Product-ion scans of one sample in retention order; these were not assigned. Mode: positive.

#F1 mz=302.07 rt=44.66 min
MINOR (≤ 10 %) at m/z 109.1013 151.0387 253.1944 183.1165 201.1270 255.2101 215.1426 189.1270 213.1270 227.1423 181.1008 284.2083 265.1944 195.1165 133.1009 121.1012.
INTERMEDIATE (10–40 %) at m/z 284.0627 173.0957 283.2049 271.2048.
DOMINANT (> 40 %) at m/z 283.0593 243.1738.

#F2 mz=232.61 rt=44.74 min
MINOR (≤ 10 %) at m/z 173.0956 215.1425 154.0459 56.9655 171.0741 188.0226 201.0946 187.1477 191.1063 95.0858 171.1374 173.1323 163.0272 159.1163 187.1114 145.1008 69.0705.
INTERMEDIATE (10–40 %) at m/z 180.0796 198.0902 98.9756 116.9859.
DOMINANT (> 40 %) at m/z 189.0849.

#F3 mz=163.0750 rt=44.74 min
MINOR (≤ 10 %) at m/z 118.0348 145.0642 107.0703 83.0859 107.0856 106.0369 117.0698 119.0540 110.0489.
INTERMEDIATE (10–40 %) at m/z 163.0748 89.0600 123.0401 57.0705.
DOMINANT (> 40 %) at m/z 100.0245 82.0142 105.0336.

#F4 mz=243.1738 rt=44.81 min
MINOR (≤ 10 %) at m/z 187.1113 201.1271.
INTERMEDIATE (10–40 %) at m/z 174.0990.
DOMINANT (> 40 %) at m/z 173.0957 243.1737.

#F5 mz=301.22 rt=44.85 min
MINOR (≤ 10 %) at m/z 283.2046 269.0435 283.1685 271.2047 109.1012 265.1943 183.1163 255.2099 195.1162 253.1941 189.1268 213.1268 95.0858 201.1268.
INTERMEDIATE (10–40 %) at m/z 284.0625.
DOMINANT (> 40 %) at m/z 283.0591.

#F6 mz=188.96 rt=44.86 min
MINOR (≤ 10 %) at m/z 165.9412 173.0833 125.0960.
DOMINANT (> 40 %) at m/z 106.9047 147.9307 149.0230.

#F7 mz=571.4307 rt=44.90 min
MINOR (≤ 10 %) at m/z 60.0815 440.3919 71.0497 336.3246 282.2783 265.2520 105.0699 247.2412 81.0701 88.0761.
INTERMEDIATE (10–40 %) at m/z 571.4301 116.0706 439.3888 381.3182 70.0657.
DOMINANT (> 40 %) at m/z 380.3148.

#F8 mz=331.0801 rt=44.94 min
MINOR (≤ 10 %) at m/z 300.0575 255.0645 151.0386 271.0592 91.0545 227.0695 244.0724 298.0421 266.9836 98.9844 256.0718 149.0228.
INTERMEDIATE (10–40 %) at m/z 273.0703 288.0938.
DOMINANT (> 40 %) at m/z 272.0670 287.0904 299.0541.

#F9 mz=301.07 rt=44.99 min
MINOR (≤ 10 %) at m/z 283.2042 265.1941 195.1162 271.2046 109.1012 284.1717 213.1268 255.2098 183.1163 245.1164 95.0857 301.0705 131.0852 253.1942 227.1422 185.1319 209.1318 241.1580.
INTERMEDIATE (10–40 %) at m/z 283.1683 284.0624 269.0435.
DOMINANT (> 40 %) at m/z 283.0591.

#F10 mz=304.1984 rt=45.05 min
MINOR (≤ 10 %) at m/z 229.1218 243.1738 173.0594 173.0957 243.1375 244.1772 111.1169 187.0749 230.1250 205.1218 69.0705 257.1893 147.0801 217.1123.
INTERMEDIATE (10–40 %) at m/z 216.1095 285.1841 286.1875.
DOMINANT (> 40 %) at m/z 215.1062.

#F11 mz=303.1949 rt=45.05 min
MINOR (≤ 10 %) at m/z 229.1216 243.1736 173.0592 286.1873 243.1373 173.0956 205.1217 257.1892 187.0748 147.0800.
INTERMEDIATE (10–40 %) at m/z 285.1840 216.1092.
DOMINANT (> 40 %) at m/z 215.1060.

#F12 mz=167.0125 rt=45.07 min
MINOR (≤ 10 %) at m/z 120.9807 102.0221 111.0206 143.9964 124.0868 93.9843 84.0117.
INTERMEDIATE (10–40 %) at m/z 102.9704 125.9861.
DOMINANT (> 40 %) at m/z 84.9601.

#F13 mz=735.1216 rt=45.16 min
MINOR (≤ 10 %) at m/z 330.0356 348.0455 361.0570 352.0479 370.0578 343.0473 287.0902 369.0285 391.0319 312.0256 373.0225 299.0551 583.0882 184.0732 379.0678 388.0422.
INTERMEDIATE (10–40 %) at m/z 311.0213 387.0373 365.0529 405.0482.
DOMINANT (> 40 %) at m/z 347.0421 329.0316.

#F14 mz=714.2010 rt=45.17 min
MINOR (≤ 10 %) at m/z 300.0574 332.0831 273.0715.
INTERMEDIATE (10–40 %) at m/z 331.0797 272.0670 288.0938.
DOMINANT (> 40 %) at m/z 287.0905 299.0540.

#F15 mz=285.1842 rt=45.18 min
MINOR (≤ 10 %) at m/z 229.1216 173.0592 187.0747 243.1373 197.0956 257.1892 147.0800 267.1735 187.1113 205.1218.
INTERMEDIATE (10–40 %) at m/z 285.1839 216.1092.
DOMINANT (> 40 %) at m/z 215.1060.

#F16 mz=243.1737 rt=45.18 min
MINOR (≤ 10 %) at m/z 187.1113 201.1268 189.0848.
INTERMEDIATE (10–40 %) at m/z 174.0989.
DOMINANT (> 40 %) at m/z 173.0956 243.1736.

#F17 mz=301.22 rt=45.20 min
MINOR (≤ 10 %) at m/z 283.2039 284.1718 213.1631 271.2049 109.1012 241.1578 213.0904 157.1008 265.1942.
INTERMEDIATE (10–40 %) at m/z 283.1683 284.0625 269.0435.
DOMINANT (> 40 %) at m/z 283.0591.

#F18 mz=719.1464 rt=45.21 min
MINOR (≤ 10 %) at m/z 568.1149 353.0623 184.0726 287.0906 331.0636 299.0540 593.0909 273.0744 566.1031 436.0982 585.1226 327.0818 95.0859.
INTERMEDIATE (10–40 %) at m/z 567.1115 372.0764.
DOMINANT (> 40 %) at m/z 371.0726.

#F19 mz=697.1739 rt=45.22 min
MINOR (≤ 10 %) at m/z 273.0718 209.0441 215.1059 332.0817 285.1848 255.0652 181.0491.
INTERMEDIATE (10–40 %) at m/z 272.0671 300.0575 331.0795 288.0939.
DOMINANT (> 40 %) at m/z 287.0905 299.0542.

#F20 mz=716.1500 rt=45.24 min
MINOR (≤ 10 %) at m/z 301.0597 274.0786 333.0852 368.0636 330.0559 317.0658 311.0215 324.0742 95.0858 81.0703.
INTERMEDIATE (10–40 %) at m/z 331.0798 332.0832 272.0672 347.0424 329.0319 289.0965 346.0686.
DOMINANT (> 40 %) at m/z 287.0906 288.0939 299.0542 273.0746 300.0576.

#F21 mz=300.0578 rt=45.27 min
MINOR (≤ 10 %) at m/z 281.1529 255.0645 284.0307 109.1012 95.0858 283.2041 241.1582.
INTERMEDIATE (10–40 %) at m/z 283.1684 269.0437.
DOMINANT (> 40 %) at m/z 283.0592 300.0575.

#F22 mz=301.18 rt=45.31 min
MINOR (≤ 10 %) at m/z 283.2041 284.1716 301.1792 109.1012 95.0858 241.1580 271.2047.
INTERMEDIATE (10–40 %) at m/z 283.1682 284.0624 269.0435.
DOMINANT (> 40 %) at m/z 283.0591.

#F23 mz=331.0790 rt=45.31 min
MINOR (≤ 10 %) at m/z 300.0572 255.0643 271.0592 227.0695 244.0724 256.0718.
INTERMEDIATE (10–40 %) at m/z 273.0703 288.0936.
DOMINANT (> 40 %) at m/z 272.0668 287.0903 299.0539.

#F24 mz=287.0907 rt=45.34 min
MINOR (≤ 10 %) at m/z 216.1094 273.0705 215.1060 69.0704 111.1168 227.0699 269.0439 256.0717.
INTERMEDIATE (10–40 %) at m/z 272.0670.
DOMINANT (> 40 %) at m/z 287.0905.

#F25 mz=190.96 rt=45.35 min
MINOR (≤ 10 %) at m/z 59.0498 167.9408 106.9046 100.0245 145.1009 105.9631 121.0282 190.9567 173.0956.
INTERMEDIATE (10–40 %) at m/z 128.0190 110.0087 150.0262.
DOMINANT (> 40 %) at m/z 108.9042 149.9303 149.0229.

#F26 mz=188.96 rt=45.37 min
MINOR (≤ 10 %) at m/z 165.9413 188.9572.
DOMINANT (> 40 %) at m/z 106.9046 147.9306 149.0229.

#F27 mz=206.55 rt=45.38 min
MINOR (≤ 10 %) at m/z 73.0653 149.0229 120.9808 115.9641 189.1631 167.0123 147.1164 81.0703 95.0858 69.0340 133.1011 189.0539.
INTERMEDIATE (10–40 %) at m/z 102.9704 150.0263 143.9964.
DOMINANT (> 40 %) at m/z 84.9600 125.9860.

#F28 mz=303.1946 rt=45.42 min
MINOR (≤ 10 %) at m/z 243.1737 229.1217 173.0593 286.1875 173.0957 243.1375 205.1218 111.1169 187.0748 69.0704 257.1893 147.0800.
INTERMEDIATE (10–40 %) at m/z 285.1841 216.1094.
DOMINANT (> 40 %) at m/z 215.1061.

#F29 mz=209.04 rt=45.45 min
MINOR (≤ 10 %) at m/z 120.9808 195.0284 145.0091 126.9895 85.9634 95.0858.
INTERMEDIATE (10–40 %) at m/z 209.0439 102.9704 143.9965.
DOMINANT (> 40 %) at m/z 84.9601 125.9861.

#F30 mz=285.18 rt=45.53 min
MINOR (≤ 10 %) at m/z 267.1737 173.0594 257.1894 243.1375 225.1268 187.0749 197.0956 147.0801 95.0858 267.2102 205.1219 187.1115 211.1474 243.1739 200.0829.
INTERMEDIATE (10–40 %) at m/z 285.1842 216.1095 229.1218.
DOMINANT (> 40 %) at m/z 215.1062.

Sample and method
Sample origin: Aspergillus wentii
MS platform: Q Exactive
Study: FAC-MS A terreus
Tags: FAC-MS
